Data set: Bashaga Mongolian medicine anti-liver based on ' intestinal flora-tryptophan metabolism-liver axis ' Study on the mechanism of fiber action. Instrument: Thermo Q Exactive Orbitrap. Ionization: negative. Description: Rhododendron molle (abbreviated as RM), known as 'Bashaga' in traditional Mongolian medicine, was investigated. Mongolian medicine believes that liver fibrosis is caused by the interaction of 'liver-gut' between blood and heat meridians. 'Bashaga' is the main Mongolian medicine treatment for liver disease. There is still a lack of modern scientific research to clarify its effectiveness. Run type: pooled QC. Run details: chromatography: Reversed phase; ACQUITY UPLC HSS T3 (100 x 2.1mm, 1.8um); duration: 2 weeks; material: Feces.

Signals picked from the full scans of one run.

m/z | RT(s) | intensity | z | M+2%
208.936 | 101 | 6.9e4 | - | -
249.929 | 101 | 6.4e4 | - | -
104.927 | 101 | 6.1e4 | - | -
270.916 | 101 | 6.1e4 | - | -
266.919 | 101 | 5.5e4 | - | -
216.966 | 101 | 5.0e4 | - | -
115.002 | 101 | 4.5e4 | - | -
136.909 | 101 | 4.5e4 | - | -
164.835 | 101 | 4.4e4 | - | -
119.906 | 101 | 4.4e4 | - | -
182.919 | 101 | 4.3e4 | - | -
116.932 | 101 | 4.2e4 | - | -
197.889 | 101 | 3.9e4 | - | -
215.936 | 101 | 3.6e4 | - | -
200.851 | 101 | 3.4e4 | - | -
214.859 | 101 | 3.2e4 | - | -
146.938 | 103 | 5.3e5 | - | -
249.849 | 103 | 5.1e5 | - | -
190.928 | 103 | 3.1e5 | - | -
195.905 | 103 | 2.4e5 | - | -
276.868 | 103 | 2.0e5 | - | -
268.920 | 103 | 2.0e5 | - | -
207.836 | 103 | 1.8e5 | - | -
125.872 | 103 | 1.7e5 | - | -
216.880 | 103 | 9.8e4 | - | -
127.869 | 103 | 9.8e4 | - | -
232.939 | 103 | 9.3e4 | - | -
215.868 | 103 | 8.0e4 | - | -
159.859 | 103 | 7.1e4 | - | -
218.876 | 103 | 7.0e4 | - | -
209.833 | 103 | 6.5e4 | - | -
177.844 | 103 | 6.5e4 | - | -
186.933 | 103 | 5.6e4 | - | -
244.897 | 103 | 5.5e4 | - | -
205.861 | 103 | 5.1e4 | - | -
235.844 | 103 | 4.9e4 | - | -
241.882 | 103 | 4.8e4 | - | -
257.857 | 103 | 4.4e4 | - | -
180.899 | 103 | 4.3e4 | - | -
205.923 | 103 | 3.8e4 | - | -
142.875 | 103 | 3.7e4 | - | -
201.906 | 103 | 3.5e4 | - | -
280.869 | 103 | 3.5e4 | - | -
187.873 | 103 | 3.3e4 | - | -
156.894 | 103 | 3.3e4 | - | -
291.884 | 103 | 3.2e4 | - | -
103.919 | 105 | 2.2e5 | - | -
205.839 | 105 | 1.8e5 | - | -
307.856 | 105 | 1.7e5 | - | -
231.882 | 105 | 9.2e4 | - | -
203.855 | 105 | 7.9e4 | - | -
268.506 | 105 | 7.8e4 | - | -
198.936 | 105 | 7.2e4 | - | -
278.865 | 105 | 6.7e4 | - | -
324.846 | 105 | 6.3e4 | - | -
163.913 | 105 | 4.9e4 | - | -
217.854 | 105 | 4.7e4 | - | -
277.937 | 105 | 4.5e4 | - | -
192.928 | 105 | 4.4e4 | - | -
233.856 | 105 | 4.1e4 | - | -
144.958 | 105 | 4.1e4 | - | -
229.916 | 105 | 4.1e4 | - | -
263.866 | 105 | 3.7e4 | - | -
144.942 | 105 | 3.6e4 | - | -
172.863 | 105 | 3.6e4 | - | -
336.859 | 105 | 3.5e4 | - | -
133.013 | 108 | 4.2e5 | - | -
224.921 | 108 | 1.3e5 | - | -
146.922 | 108 | 1.0e5 | - | -
217.865 | 108 | 6.9e4 | - | -
179.841 | 108 | 6.1e4 | - | -
225.897 | 108 | 5.8e4 | - | -
197.902 | 108 | 5.5e4 | - | -
317.937 | 108 | 4.9e4 | - | -
214.892 | 108 | 4.8e4 | - | -
248.922 | 108 | 4.5e4 | - | -
187.904 | 108 | 3.4e4 | - | -
163.846 | 110 | 5.0e4 | - | -
327.561 | 110 | 5.0e4 | - | -
259.835 | 110 | 4.3e4 | - | -
200.858 | 110 | 3.3e4 | - | -
251.846 | 112 | 3.2e5 | - | -
321.083 | 112 | 2.6e5 | - | -
226.824 | 112 | 2.4e5 | - | -
216.853 | 112 | 2.3e5 | - | -
178.833 | 112 | 2.2e5 | - | -
303.072 | 112 | 1.4e5 | 1 | -
240.902 | 112 | 1.3e5 | - | -
204.863 | 112 | 1.0e5 | - | -
259.878 | 112 | 9.1e4 | - | -
180.830 | 112 | 7.4e4 | - | -
253.843 | 112 | 6.1e4 | - | -
205.915 | 112 | 5.4e4 | - | -
278.841 | 112 | 4.6e4 | - | -
269.907 | 112 | 4.0e4 | - | -
421.008 | 112 | 4.0e4 | - | -
315.922 | 112 | 3.9e4 | - | -
320.886 | 112 | 3.9e4 | - | -
384.079 | 112 | 3.7e4 | - | -
196.926 | 112 | 3.6e4 | - | -
178.915 | 112 | 3.5e4 | - | -
286.897 | 112 | 3.4e4 | - | -
483.136 | 114 | 2.9e5 | - | -
102.948 | 114 | 1.1e5 | - | -
232.858 | 114 | 1.0e5 | - | -
210.088 | 114 | 6.8e4 | - | -
258.902 | 114 | 4.7e4 | - | -
241.911 | 114 | 4.6e4 | - | -
210.949 | 114 | 4.6e4 | - | -
192.958 | 114 | 4.5e4 | - | -
116.923 | 114 | 4.2e4 | - | -
146.045 | 116 | 2.9e5 | - | -
234.856 | 116 | 6.9e4 | - | -
245.971 | 116 | 5.5e4 | - | -
270.910 | 116 | 4.9e4 | - | -
180.918 | 116 | 3.8e4 | - | -
246.864 | 116 | 3.3e4 | - | -
161.913 | 118 | 3.2e5 | - | -
176.836 | 118 | 2.5e5 | - | -
322.114 | 118 | 2.1e5 | 1 | -
217.083 | 118 | 1.3e5 | - | -
124.890 | 118 | 1.2e5 | - | -
278.992 | 118 | 8.3e4 | - | -
146.960 | 118 | 6.2e4 | - | -
123.901 | 118 | 5.7e4 | - | -
206.860 | 118 | 5.7e4 | - | -
297.983 | 118 | 5.4e4 | - | -
205.853 | 118 | 5.4e4 | - | -
220.834 | 118 | 5.2e4 | - | -
215.996 | 118 | 5.0e4 | - | -
213.883 | 118 | 4.3e4 | - | -
309.856 | 118 | 4.1e4 | - | -
106.942 | 118 | 3.8e4 | - | -
217.997 | 118 | 3.8e4 | - | -
304.984 | 118 | 3.7e4 | - | -
231.895 | 118 | 3.7e4 | - | -
264.002 | 118 | 3.7e4 | - | -
233.880 | 118 | 3.7e4 | - | -
277.984 | 118 | 3.6e4 | - | -
172.061 | 120 | 2.5e5 | - | -
262.002 | 120 | 2.4e5 | - | -
260.994 | 120 | 9.0e4 | - | -
242.887 | 120 | 5.7e4 | - | -
123.945 | 120 | 3.7e4 | - | -
155.009 | 120 | 3.7e4 | - | -
314.969 | 120 | 3.4e4 | - | -
350.109 | 122 | 6.0e5 | 1 | -
182.045 | 122 | 4.4e4 | - | -
450.035 | 122 | 4.3e4 | - | -
228.967 | 122 | 3.9e4 | - | -
333.096 | 122 | 3.6e4 | - | -
202.029 | 124 | 6.0e5 | - | -
227.937 | 124 | 4.2e5 | - | -
188.002 | 124 | 3.7e5 | - | -
459.136 | 124 | 2.0e5 | - | -
244.939 | 124 | 1.9e5 | - | -
244.046 | 124 | 1.3e5 | - | -
728.210 | 124 | 1.1e5 | 1 | -
261.929 | 124 | 1.1e5 | - | -
269.879 | 124 | 8.7e4 | - | -
261.942 | 124 | 7.5e4 | - | -
163.006 | 124 | 7.2e4 | - | -
200.997 | 124 | 6.9e4 | - | -
333.131 | 124 | 5.8e4 | - | -
166.995 | 124 | 5.7e4 | - | -
178.017 | 124 | 5.3e4 | - | -
289.937 | 124 | 5.0e4 | - | -
306.050 | 124 | 4.7e4 | - | -
245.114 | 124 | 3.8e4 | - | -
245.957 | 124 | 3.7e4 | - | -
783.150 | 124 | 3.5e4 | - | -
229.992 | 124 | 3.4e4 | - | -
151.006 | 124 | 3.3e4 | - | -
245.078 | 127 | 5.7e5 | 1 | -
150.041 | 127 | 5.1e5 | - | -
236.023 | 127 | 4.3e5 | - | -
101.023 | 127 | 2.8e5 | - | -
233.972 | 127 | 2.7e5 | - | -
665.215 | 127 | 2.5e5 | 1 | -
139.050 | 127 | 2.2e5 | - | -
184.072 | 127 | 1.9e5 | - | -
519.157 | 127 | 1.7e5 | 1 | -
209.012 | 127 | 1.7e5 | - | -
187.108 | 127 | 1.7e5 | - | -
224.023 | 127 | 1.6e5 | - | -
288.120 | 127 | 1.6e5 | - | -
476.126 | 127 | 1.6e5 | 1 | -
140.082 | 127 | 1.6e5 | - | -
536.147 | 127 | 1.5e5 | 1 | -
200.949 | 127 | 1.5e5 | - | -
217.119 | 127 | 1.4e5 | - | -
231.098 | 127 | 1.4e5 | - | -
228.099 | 127 | 1.4e5 | - | -
603.178 | 127 | 1.4e5 | - | -
458.061 | 127 | 1.3e5 | - | -
163.060 | 127 | 1.2e5 | - | -
208.028 | 127 | 1.2e5 | - | -
413.130 | 127 | 1.2e5 | - | -
197.042 | 127 | 1.2e5 | - | -
242.078 | 127 | 1.2e5 | - | -
309.040 | 127 | 1.2e5 | - | -
158.045 | 127 | 1.0e5 | - | -
204.087 | 127 | 9.9e4 | - | -
711.220 | 127 | 9.7e4 | 1 | -
222.992 | 127 | 9.0e4 | - | -
198.088 | 127 | 8.4e4 | - | -
371.120 | 127 | 8.3e4 | - | -
266.070 | 127 | 8.3e4 | - | -
291.084 | 127 | 8.2e4 | - | -
721.204 | 127 | 7.9e4 | - | -
281.088 | 127 | 7.8e4 | - | -
185.045 | 127 | 7.4e4 | - | -
201.087 | 127 | 7.4e4 | - | -
339.094 | 127 | 7.3e4 | - | -
499.040 | 127 | 7.2e4 | - | -
218.103 | 127 | 7.1e4 | - | -
172.097 | 127 | 7.0e4 | - | -
314.055 | 127 | 7.0e4 | - | -
357.050 | 127 | 6.9e4 | - | -
254.071 | 127 | 6.9e4 | - | -
267.018 | 127 | 6.5e4 | - | -
163.024 | 127 | 6.4e4 | - | -
135.043 | 127 | 6.3e4 | - | -
174.076 | 127 | 5.7e4 | - | -
318.131 | 127 | 5.7e4 | - | -
283.998 | 127 | 5.6e4 | - | -
387.985 | 127 | 5.6e4 | - | -
125.023 | 127 | 5.6e4 | - | -
589.162 | 127 | 5.6e4 | - | -
388.110 | 127 | 5.6e4 | - | -
234.007 | 127 | 5.5e4 | - | -
263.034 | 127 | 5.5e4 | - | -
285.942 | 127 | 5.5e4 | - | -
331.035 | 127 | 5.3e4 | - | -
238.976 | 127 | 5.3e4 | - | -
160.061 | 127 | 5.2e4 | - | -
250.039 | 127 | 5.2e4 | - | -
591.087 | 127 | 5.1e4 | - | -
303.120 | 127 | 4.9e4 | - | -
124.006 | 127 | 4.7e4 | - | -
278.124 | 127 | 4.2e4 | - | -
250.003 | 127 | 4.1e4 | - | -
188.092 | 127 | 4.0e4 | - | -
116.034 | 127 | 3.7e4 | - | -
325.114 | 127 | 3.6e4 | - | -
701.191 | 127 | 3.5e4 | - | -
215.067 | 127 | 3.4e4 | - | -
401.131 | 127 | 3.4e4 | - | -
601.129 | 127 | 3.3e4 | - | -
171.946 | 129 | 6.2e5 | - | -
231.967 | 129 | 5.9e5 | - | -
149.045 | 129 | 3.6e5 | - | -
188.949 | 129 | 2.9e5 | - | -
173.962 | 129 | 2.6e5 | - | -
153.030 | 129 | 2.4e5 | - | -
232.975 | 129 | 2.3e5 | - | -
155.951 | 129 | 2.0e5 | - | -
251.077 | 129 | 1.8e5 | - | -
218.982 | 129 | 1.7e5 | - | -
593.194 | 129 | 1.5e5 | - | -
241.973 | 129 | 1.4e5 | - | -
233.947 | 129 | 1.4e5 | - | -
262.130 | 129 | 1.2e5 | - | -
225.957 | 129 | 1.2e5 | - | -
201.037 | 129 | 1.1e5 | - | -
144.958 | 129 | 1.1e5 | - | -
305.136 | 129 | 1.1e5 | - | -
199.978 | 129 | 1.0e5 | - | -
178.920 | 129 | 1.0e5 | - | -
259.872 | 129 | 9.3e4 | - | -
205.939 | 129 | 8.7e4 | - | -
827.267 | 129 | 8.2e4 | 1 | -
563.183 | 129 | 8.2e4 | - | -
305.081 | 129 | 8.1e4 | - | -
207.939 | 129 | 7.4e4 | - | -
386.844 | 129 | 6.5e4 | - | -
157.011 | 129 | 6.5e4 | - | -
172.946 | 129 | 6.1e4 | - | -
385.038 | 129 | 6.1e4 | - | -
172.954 | 129 | 5.8e4 | - | -
308.074 | 129 | 5.7e4 | - | -
306.058 | 129 | 5.2e4 | - | -
174.001 | 129 | 5.0e4 | - | -
189.956 | 129 | 4.7e4 | - | -
250.937 | 129 | 4.6e4 | - | -
288.875 | 129 | 4.4e4 | - | -
388.840 | 129 | 4.4e4 | - | -
361.995 | 129 | 4.3e4 | - | -
342.987 | 129 | 4.2e4 | - | -
206.947 | 129 | 3.7e4 | - | -
266.034 | 129 | 3.7e4 | - | -
209.935 | 129 | 3.6e4 | - | -
319.115 | 129 | 3.5e4 | - | -
231.931 | 131 | 3.7e5 | - | -
187.941 | 131 | 1.6e5 | - | -
213.889 | 131 | 1.3e5 | - | -
116.930 | 131 | 8.4e4 | - | -
215.886 | 131 | 8.3e4 | - | -
235.972 | 131 | 6.4e4 | - | -
190.071 | 131 | 6.3e4 | - | -
320.045 | 131 | 6.0e4 | - | -
190.949 | 131 | 5.8e4 | - | -
615.177 | 131 | 5.8e4 | - | -
211.028 | 131 | 5.5e4 | - | -
346.056 | 131 | 5.0e4 | - | -
240.908 | 131 | 4.1e4 | - | -
270.936 | 131 | 3.8e4 | - | -
270.864 | 131 | 3.3e4 | - | -
148.043 | 133 | 2.5e5 | - | -
275.125 | 133 | 1.9e5 | 1 | -
293.974 | 133 | 1.6e5 | - | -
280.104 | 133 | 1.6e5 | - | -
205.028 | 133 | 1.4e5 | - | -
334.035 | 133 | 4.7e4 | - | -
296.089 | 133 | 4.0e4 | - | -
174.040 | 135 | 5.4e5 | 1 | -
221.950 | 135 | 3.4e5 | - | -
137.035 | 135 | 3.4e5 | - | -
175.060 | 135 | 1.4e5 | - | -
267.955 | 135 | 1.0e5 | - | -
273.966 | 135 | 8.8e4 | - | -
295.939 | 135 | 8.4e4 | - | -
206.012 | 135 | 7.1e4 | - | -
233.953 | 135 | 6.8e4 | - | -
310.965 | 135 | 5.9e4 | - | -
143.045 | 135 | 5.5e4 | - | -
292.966 | 135 | 5.2e4 | - | -
251.983 | 135 | 4.9e4 | - | -
331.916 | 135 | 4.9e4 | - | -
284.946 | 135 | 4.3e4 | - | -
223.937 | 135 | 3.7e4 | - | -
329.955 | 135 | 3.7e4 | - | -
122.893 | 137 | 3.5e5 | - | -
178.833 | 137 | 2.1e5 | - | -
176.836 | 137 | 2.0e5 | - | -
153.868 | 137 | 1.6e5 | - | -
282.866 | 137 | 1.5e5 | - | -
272.089 | 137 | 1.4e5 | - | -
240.924 | 137 | 1.4e5 | - | -
284.863 | 137 | 1.4e5 | - | -
225.926 | 137 | 1.3e5 | - | -
155.865 | 137 | 1.2e5 | - | -
284.958 | 137 | 1.1e5 | - | -
157.862 | 137 | 1.0e5 | - | -
511.178 | 137 | 7.8e4 | - | -
312.953 | 137 | 6.8e4 | - | -
199.850 | 137 | 6.1e4 | - | -
239.903 | 137 | 6.0e4 | - | -
146.960 | 137 | 6.0e4 | - | -
180.830 | 137 | 5.9e4 | - | -
149.912 | 137 | 5.5e4 | - | -
303.936 | 137 | 5.5e4 | - | -
242.921 | 137 | 5.3e4 | - | -
160.892 | 137 | 4.3e4 | - | -
306.976 | 137 | 4.1e4 | - | -
162.913 | 137 | 3.6e4 | - | -
213.883 | 137 | 3.5e4 | - | -
219.845 | 137 | 3.5e4 | - | -
223.965 | 137 | 3.5e4 | - | -
249.849 | 139 | 5.2e5 | - | -
251.846 | 139 | 2.9e5 | - | -
276.868 | 139 | 2.3e5 | - | -
209.949 | 139 | 1.9e5 | - | -
307.856 | 139 | 1.6e5 | - | -
259.878 | 139 | 1.5e5 | - | -
247.892 | 139 | 1.0e5 | - | -
216.881 | 139 | 9.7e4 | - | -
234.856 | 139 | 8.2e4 | - | -
203.845 | 139 | 8.2e4 | - | -
224.908 | 139 | 6.9e4 | - | -
218.876 | 139 | 6.7e4 | - | -
162.893 | 139 | 6.5e4 | - | -
278.853 | 139 | 6.5e4 | - | -
324.846 | 139 | 6.4e4 | - | -
225.897 | 139 | 6.3e4 | - | -
362.876 | 139 | 5.9e4 | - | -
188.858 | 139 | 5.8e4 | - | -
188.912 | 139 | 4.8e4 | - | -
159.893 | 139 | 4.2e4 | - | -
127.014 | 139 | 3.6e4 | - | -
180.899 | 139 | 3.5e4 | - | -
235.926 | 141 | 6.2e5 | - | -
207.931 | 141 | 5.7e5 | - | -
205.839 | 141 | 2.0e5 | - | -
261.851 | 141 | 1.8e5 | - | -
207.836 | 141 | 1.7e5 | - | -
252.916 | 141 | 1.5e5 | - | -
232.858 | 141 | 1.4e5 | - | -
179.936 | 141 | 1.1e5 | - | -
352.854 | 141 | 1.0e5 | - | -
215.868 | 141 | 8.7e4 | - | -
242.887 | 141 | 8.1e4 | - | -
262.858 | 141 | 6.3e4 | - | -
189.866 | 141 | 5.8e4 | - | -
197.902 | 141 | 5.7e4 | - | -
278.841 | 141 | 5.6e4 | - | -
309.856 | 141 | 5.4e4 | - | -
226.909 | 141 | 5.4e4 | - | -
182.919 | 141 | 5.2e4 | - | -
206.860 | 141 | 5.1e4 | - | -
